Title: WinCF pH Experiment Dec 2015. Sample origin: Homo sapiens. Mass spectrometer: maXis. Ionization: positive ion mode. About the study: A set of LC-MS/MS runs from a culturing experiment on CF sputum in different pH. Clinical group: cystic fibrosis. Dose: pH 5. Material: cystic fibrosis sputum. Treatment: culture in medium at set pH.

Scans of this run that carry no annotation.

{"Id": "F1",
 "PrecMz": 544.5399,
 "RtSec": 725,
 "peak_list": [[544.544,226],[542.565,421],[542.461,149],[541.596,308],[541.549,999],[504.513,111],[486.413,113],[285.300,117],[261.134,149],[260.235,128],[254.298,113],[222.108,151],[218.934,151],[200.864,117],[166.097,138],[149.059,151],[109.098,138],[107.050,138]]}

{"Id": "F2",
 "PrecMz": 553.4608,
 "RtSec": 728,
 "peak_list": [[553.456,999],[551.628,263],[551.471,425],[550.621,350],[550.591,417],[537.193,193],[535.571,437],[534.560,294],[510.564,241],[494.568,274],[492.555,280],[286.308,258],[285.300,176],[278.288,176],[265.270,319],[264.267,243],[264.233,182],[252.277,179]]}

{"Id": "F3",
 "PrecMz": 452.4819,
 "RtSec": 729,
 "peak_list": [[452.482,999],[386.282,82],[355.197,79],[296.151,84],[284.289,88],[258.263,101],[257.268,153],[242.274,79],[242.244,75],[230.230,75],[229.236,75],[228.233,138],[200.198,92],[189.014,85],[187.035,173],[148.934,74],[116.107,95],[94.063,104]]}

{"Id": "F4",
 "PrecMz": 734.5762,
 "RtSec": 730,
 "peak_list": [[732.636,43],[732.552,71],[731.549,73],[616.500,36],[394.308,48],[340.288,56],[339.368,55],[339.291,86],[313.225,50],[309.297,36],[265.194,39],[207.084,39],[194.029,35],[185.076,88],[184.071,999],[180.108,36],[144.076,39],[98.985,41]]}

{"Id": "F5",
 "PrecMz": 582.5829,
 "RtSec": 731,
 "peak_list": [[582.582,999],[580.575,180],[580.334,96],[544.538,106],[520.574,106],[316.318,129],[312.301,127],[311.293,536],[298.309,659],[296.299,100],[286.309,141],[283.321,240],[282.309,107],[272.292,102],[258.283,89],[254.283,117],[240.289,97],[149.136,103]]}

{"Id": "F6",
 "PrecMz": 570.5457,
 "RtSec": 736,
 "peak_list": [[570.548,154],[513.497,31],[513.397,32],[332.254,36],[313.297,47],[312.296,283],[311.293,999],[284.262,42],[283.265,116],[265.269,31],[260.254,32],[256.296,34],[256.262,48],[254.283,34],[240.261,40],[236.192,30],[163.156,34],[124.091,55]]}

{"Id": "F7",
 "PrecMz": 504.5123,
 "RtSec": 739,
 "peak_list": [[504.514,999],[502.439,124],[459.379,115],[455.383,144],[443.440,133],[434.249,115],[422.250,131],[366.389,109],[361.689,162],[347.195,135],[331.154,140],[284.289,124],[235.121,140],[227.020,140],[216.927,129],[201.095,153],[197.078,140],[164.008,138]]}

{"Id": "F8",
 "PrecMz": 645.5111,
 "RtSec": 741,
 "peak_list": [[645.512,999],[643.619,237],[643.580,181],[588.536,176],[587.538,466],[586.481,170],[585.513,389],[512.561,163],[489.548,163],[419.379,218],[309.287,226],[282.308,155],[264.267,179],[236.119,179],[126.089,152],[124.088,184],[110.106,163],[109.105,208]]}

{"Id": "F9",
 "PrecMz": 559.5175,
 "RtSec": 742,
 "peak_list": [[559.517,999],[557.521,92],[556.575,141],[499.447,75],[317.118,62],[308.290,289],[307.310,136],[299.307,135],[283.314,58],[282.277,274],[281.334,84],[280.198,60],[210.188,70],[205.141,64],[183.057,60],[158.083,67],[124.083,59],[97.116,71]]}

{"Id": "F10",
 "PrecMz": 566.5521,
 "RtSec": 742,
 "peak_list": [[530.523,56],[452.485,33],[326.330,36],[325.320,87],[311.293,631],[309.295,42],[308.296,87],[299.304,55],[285.301,40],[284.292,37],[283.278,77],[282.278,450],[281.294,52],[265.270,262],[264.268,999],[253.272,41],[252.266,169],[236.233,78]]}

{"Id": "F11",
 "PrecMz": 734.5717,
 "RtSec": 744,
 "peak_list": [[734.581,79],[732.661,97],[732.604,79],[731.651,73],[673.560,79],[591.539,75],[494.562,119],[339.284,124],[217.129,60],[201.168,55],[186.075,55],[185.074,196],[184.072,999],[148.091,60],[138.107,67],[137.132,54],[136.087,73],[126.066,66]]}

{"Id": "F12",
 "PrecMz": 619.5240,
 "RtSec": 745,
 "peak_list": [[619.527,999],[617.544,152],[617.488,293],[580.598,193],[560.508,274],[559.502,241],[557.464,137],[494.560,291],[433.267,152],[325.322,126],[281.349,139],[264.268,135],[256.240,132],[248.197,137],[205.106,139],[167.109,156],[165.119,132],[149.113,137]]}

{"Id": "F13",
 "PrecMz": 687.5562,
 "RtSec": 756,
 "peak_list": [[687.555,999],[685.590,138],[685.548,145],[685.422,145],[670.693,124],[628.537,183],[627.530,249],[622.632,129],[610.401,120],[567.620,129],[541.546,131],[494.564,199],[422.254,131],[359.070,131],[309.297,131],[276.123,120],[239.243,160],[184.083,122]]}

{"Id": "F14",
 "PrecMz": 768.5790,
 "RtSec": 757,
 "peak_list": [[768.577,161],[766.821,48],[766.568,84],[725.501,59],[721.501,53],[710.518,109],[709.516,71],[707.502,58],[627.533,56],[561.527,50],[510.586,49],[494.562,60],[359.183,42],[309.122,41],[184.072,999],[164.006,321],[146.983,45],[124.085,101]]}

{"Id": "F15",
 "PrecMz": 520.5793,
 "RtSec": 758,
 "peak_list": [[520.580,999],[518.431,87],[491.404,126],[481.989,90],[352.392,100],[293.206,102],[270.299,147],[265.268,85],[256.270,97],[254.279,127],[218.229,122],[135.119,119],[133.084,106],[133.064,93],[125.083,121],[124.086,168],[121.101,103],[112.083,95]]}

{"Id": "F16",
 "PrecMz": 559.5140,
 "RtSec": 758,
 "peak_list": [[559.517,999],[557.580,250],[514.370,115],[501.461,162],[386.266,133],[380.397,149],[362.373,128],[308.291,164],[307.181,115],[282.979,124],[282.277,122],[265.258,117],[251.150,110],[235.221,146],[221.113,115],[167.141,110],[149.016,115],[123.088,110]]}

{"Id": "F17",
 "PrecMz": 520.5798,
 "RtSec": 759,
 "peak_list": [[520.578,999],[518.542,181],[504.352,122],[492.549,95],[406.429,93],[313.179,107],[286.313,100],[282.316,227],[281.310,120],[271.314,93],[270.309,164],[268.296,174],[254.280,236],[193.122,90],[165.112,92],[164.082,115],[140.117,111],[121.101,148]]}

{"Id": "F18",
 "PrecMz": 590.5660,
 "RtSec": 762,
 "peak_list": [[590.569,41],[588.607,43],[588.526,127],[587.524,44],[587.510,38],[327.334,84],[326.322,153],[325.318,356],[324.308,49],[310.306,57],[309.295,234],[308.293,999],[307.310,266],[305.296,52],[281.166,40],[167.103,37],[166.102,36],[159.204,35]]}

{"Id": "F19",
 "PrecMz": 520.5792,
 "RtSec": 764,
 "peak_list": [[520.581,999],[492.565,99],[379.456,115],[379.166,96],[370.043,91],[326.299,102],[296.285,93],[293.176,96],[284.290,131],[282.317,120],[272.154,95],[256.258,199],[254.283,188],[251.236,96],[184.078,101],[176.062,90],[162.137,98],[132.073,104]]}

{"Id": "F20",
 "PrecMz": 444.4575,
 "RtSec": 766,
 "peak_list": [[444.460,999],[442.390,145],[416.292,130],[401.309,152],[396.358,143],[353.253,130],[343.222,126],[338.375,119],[332.952,117],[305.207,163],[277.106,106],[263.201,113],[200.149,141],[189.154,143],[165.123,109],[157.073,148],[123.085,104],[121.099,106]]}

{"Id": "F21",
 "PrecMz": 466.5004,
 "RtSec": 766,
 "peak_list": [[466.502,999],[464.525,118],[464.355,136],[434.371,110],[427.352,128],[409.172,130],[312.323,126],[290.125,116],[285.209,110],[265.098,163],[243.247,128],[242.254,165],[228.236,132],[226.252,112],[198.222,118],[179.099,118],[141.128,130],[112.079,141]]}

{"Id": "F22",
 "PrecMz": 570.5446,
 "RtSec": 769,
 "peak_list": [[570.548,114],[568.295,54],[466.546,52],[464.521,88],[332.319,50],[314.344,70],[312.297,296],[311.291,999],[309.287,57],[283.264,150],[280.300,53],[269.310,54],[256.259,54],[254.281,129],[200.165,54],[163.115,50],[151.066,58],[124.085,88]]}

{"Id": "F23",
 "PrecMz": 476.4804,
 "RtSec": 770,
 "peak_list": [[476.481,999],[474.456,140],[474.404,118],[462.480,118],[429.323,107],[423.000,158],[420.453,107],[350.275,145],[344.182,118],[313.280,152],[295.118,163],[279.123,163],[256.270,149],[166.096,112],[124.084,181],[121.105,127],[121.061,118],[103.053,152]]}

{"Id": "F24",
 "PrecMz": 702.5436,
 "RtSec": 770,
 "peak_list": [[700.777,84],[563.535,114],[563.467,79],[524.586,86],[503.244,78],[371.293,83],[365.256,72],[340.293,170],[339.288,999],[313.265,103],[301.142,81],[279.263,104],[266.289,76],[225.253,82],[184.072,128],[124.091,74],[123.119,77],[96.090,71]]}

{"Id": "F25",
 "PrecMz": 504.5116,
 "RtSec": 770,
 "peak_list": [[504.512,999],[502.522,61],[501.529,60],[501.450,59],[477.529,59],[477.229,61],[460.204,62],[306.248,74],[303.184,61],[237.142,68],[227.118,68],[210.178,65],[196.105,59],[193.005,62],[192.100,72],[149.081,84],[124.118,68],[96.088,89]]}

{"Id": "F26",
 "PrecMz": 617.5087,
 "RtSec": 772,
 "peak_list": [[617.510,999],[615.547,82],[614.577,82],[510.576,80],[494.559,116],[390.339,82],[313.196,108],[306.276,169],[305.098,76],[284.285,74],[264.268,76],[248.210,76],[239.146,88],[208.135,77],[206.898,114],[170.162,87],[123.115,80],[121.066,78]]}

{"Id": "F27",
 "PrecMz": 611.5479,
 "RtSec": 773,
 "peak_list": [[611.547,999],[609.434,59],[609.353,74],[608.597,90],[578.523,57],[577.519,79],[510.559,66],[371.152,57],[341.356,57],[339.291,108],[313.270,96],[304.200,56],[289.301,57],[286.303,61],[282.311,62],[194.167,66],[162.994,84],[135.117,61]]}

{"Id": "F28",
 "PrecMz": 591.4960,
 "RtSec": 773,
 "peak_list": [[591.490,999],[588.510,94],[565.282,101],[401.171,99],[326.322,160],[325.318,448],[324.324,104],[310.315,123],[309.297,290],[308.374,124],[308.293,914],[307.308,321],[307.168,110],[306.245,94],[241.278,98],[218.914,88],[167.069,90],[124.090,96]]}

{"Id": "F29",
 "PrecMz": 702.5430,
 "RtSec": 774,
 "peak_list": [[699.559,130],[661.519,90],[643.564,154],[563.533,105],[561.518,102],[494.572,162],[339.287,999],[313.272,122],[279.272,120],[266.260,144],[219.208,153],[184.067,111],[180.126,90],[135.004,89],[125.137,126],[113.070,95],[111.065,101],[108.093,104]]}

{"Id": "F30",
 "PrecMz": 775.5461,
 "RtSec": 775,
 "peak_list": [[775.547,176],[773.601,155],[772.613,105],[772.521,94],[731.499,281],[631.570,69],[495.563,92],[494.658,69],[418.317,87],[387.291,127],[385.268,80],[361.271,291],[307.299,105],[185.075,131],[184.073,999],[164.006,409],[146.003,113],[124.085,69]]}

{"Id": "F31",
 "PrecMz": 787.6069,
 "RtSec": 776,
 "peak_list": [[787.609,135],[784.579,34],[606.564,70],[605.547,39],[603.537,57],[578.522,29],[538.599,48],[491.388,29],[361.263,48],[264.259,30],[216.923,30],[185.074,69],[184.072,999],[164.007,29],[159.117,37],[124.089,41],[120.961,30],[109.098,30]]}

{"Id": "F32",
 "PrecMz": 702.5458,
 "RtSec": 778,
 "peak_list": [[699.643,225],[643.527,153],[564.546,212],[563.535,312],[561.518,287],[494.573,179],[390.301,144],[364.260,310],[350.216,139],[340.292,192],[339.287,999],[313.265,214],[279.266,239],[225.217,197],[220.207,141],[218.873,221],[151.152,153],[137.107,141]]}

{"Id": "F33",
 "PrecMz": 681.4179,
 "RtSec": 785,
 "peak_list": [[681.414,999],[563.127,162],[529.181,155],[513.237,157],[437.199,188],[384.139,150],[383.126,152],[381.134,307],[357.203,160],[325.071,350],[284.824,150],[268.303,160],[214.099,160],[213.114,195],[147.122,215],[123.117,152],[120.969,147],[44.965,198]]}

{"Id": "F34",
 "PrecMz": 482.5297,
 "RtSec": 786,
 "peak_list": [[482.530,999],[480.513,72],[465.522,78],[464.518,145],[340.292,68],[339.287,147],[313.330,76],[312.327,243],[308.289,81],[286.309,70],[283.331,57],[281.300,61],[280.304,65],[258.278,79],[255.290,61],[254.283,158],[112.115,85],[98.098,95]]}

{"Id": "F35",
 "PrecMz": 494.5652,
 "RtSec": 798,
 "peak_list": [[494.565,999],[465.161,130],[461.332,157],[420.099,134],[415.127,143],[389.151,143],[339.170,160],[319.192,185],[318.123,197],[274.984,162],[250.990,134],[225.943,157],[222.016,134],[214.914,134],[184.071,240],[166.058,146],[128.143,127],[98.981,130]]}

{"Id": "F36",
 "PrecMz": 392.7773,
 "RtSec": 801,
 "peak_list": [[389.076,190],[361.207,194],[343.195,330],[339.221,432],[338.199,188],[337.201,999],[333.245,190],[331.216,285],[321.206,285],[319.194,430],[313.210,382],[295.195,185],[280.082,183],[250.153,174],[249.914,199],[185.074,291],[184.073,289],[104.108,174]]}

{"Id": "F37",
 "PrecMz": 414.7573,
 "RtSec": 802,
 "peak_list": [[360.251,240],[357.226,205],[355.199,450],[343.194,430],[340.227,653],[339.219,783],[337.202,999],[337.167,208],[335.163,253],[329.176,192],[321.209,599],[319.191,223],[313.205,270],[295.192,426],[256.005,214],[213.983,257],[213.960,203],[184.072,251]]}

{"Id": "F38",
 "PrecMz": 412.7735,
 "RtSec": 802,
 "peak_list": [[359.248,254],[359.169,234],[357.238,252],[347.182,196],[341.243,153],[339.218,999],[337.200,240],[335.164,292],[331.217,166],[329.186,157],[326.273,136],[323.228,140],[322.228,251],[321.211,183],[319.194,524],[315.239,173],[256.005,147],[109.101,163]]}

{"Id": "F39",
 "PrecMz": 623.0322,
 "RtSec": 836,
 "peak_list": [[623.033,999],[621.234,114],[558.018,148],[540.003,784],[488.751,135],[472.993,126],[458.978,103],[457.978,105],[409.918,116],[408.917,101],[374.838,114],[372.862,107],[289.934,97],[287.933,127],[270.980,105],[243.941,122],[191.176,107],[160.194,160]]}
